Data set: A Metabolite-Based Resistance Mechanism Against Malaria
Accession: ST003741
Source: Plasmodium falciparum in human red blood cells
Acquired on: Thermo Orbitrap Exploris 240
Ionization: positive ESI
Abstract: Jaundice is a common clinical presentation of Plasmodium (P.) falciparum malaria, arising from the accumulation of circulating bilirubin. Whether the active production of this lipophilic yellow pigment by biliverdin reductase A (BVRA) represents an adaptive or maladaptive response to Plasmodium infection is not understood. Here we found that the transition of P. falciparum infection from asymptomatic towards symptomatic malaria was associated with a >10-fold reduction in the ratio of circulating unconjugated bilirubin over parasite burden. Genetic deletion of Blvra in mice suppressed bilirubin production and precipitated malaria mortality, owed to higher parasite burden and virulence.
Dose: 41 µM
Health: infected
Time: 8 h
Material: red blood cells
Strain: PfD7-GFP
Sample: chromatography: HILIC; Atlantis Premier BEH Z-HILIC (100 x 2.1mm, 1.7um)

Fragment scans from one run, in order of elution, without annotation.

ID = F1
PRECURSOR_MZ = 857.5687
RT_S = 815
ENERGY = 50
495.307 | 81.6
853.993 | 100.0

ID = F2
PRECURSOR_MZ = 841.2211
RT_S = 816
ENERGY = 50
435.836 | 59.1
523.625 | 56.5
543.825 | 60.7
563.762 | 57.4
598.262 | 61.1
632.778 | 63.7
632.980 | 56.8
690.300 | 65.1
707.655 | 69.2
791.617 | 73.1
812.592 | 64.9
818.957 | 68.0
837.496 | 82.0
841.233 | 100.0

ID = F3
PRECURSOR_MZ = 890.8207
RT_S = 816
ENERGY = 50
889.766 | 68.8
890.767 | 100.0
954.857 | 67.0
966.513 | 69.4
1712.137 | 68.5

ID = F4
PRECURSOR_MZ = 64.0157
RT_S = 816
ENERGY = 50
43.365 | 85.5
55.475 | 100.0
58.388 | 87.8
59.193 | 96.7
61.269 | 88.3

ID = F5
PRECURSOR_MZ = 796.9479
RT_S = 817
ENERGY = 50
1133.368 | 69.5
1742.527 | 68.8
3826.773 | 100.0

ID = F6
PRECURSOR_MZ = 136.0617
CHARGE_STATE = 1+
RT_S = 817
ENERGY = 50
57.966 | 7.2
136.062 | 100.0

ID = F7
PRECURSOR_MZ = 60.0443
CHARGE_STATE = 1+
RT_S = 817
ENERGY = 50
42.034 | 1.9
43.018 | 40.4
60.044 | 100.0

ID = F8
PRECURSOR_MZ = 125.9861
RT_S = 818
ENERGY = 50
56.989 | 52.9
84.960 | 79.5
108.045 | 100.0

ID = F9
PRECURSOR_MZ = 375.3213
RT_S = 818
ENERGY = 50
58.016 | 82.3
59.133 | 81.8
66.167 | 83.2
66.603 | 89.1
67.692 | 100.0
74.526 | 83.4
213.001 | 83.0
214.405 | 81.0

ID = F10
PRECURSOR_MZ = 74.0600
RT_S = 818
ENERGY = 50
46.065 | 100.0
74.060 | 5.6

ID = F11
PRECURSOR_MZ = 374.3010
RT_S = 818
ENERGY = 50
51.173 | 60.3
78.388 | 64.6
96.196 | 70.3
204.449 | 64.2
228.435 | 100.0

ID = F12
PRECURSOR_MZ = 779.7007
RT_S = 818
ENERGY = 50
84.081 | 100.0
86.096 | 56.0
107.045 | 64.9
110.071 | 59.6
388.133 | 54.6
401.089 | 57.2
594.534 | 60.1
712.015 | 58.5
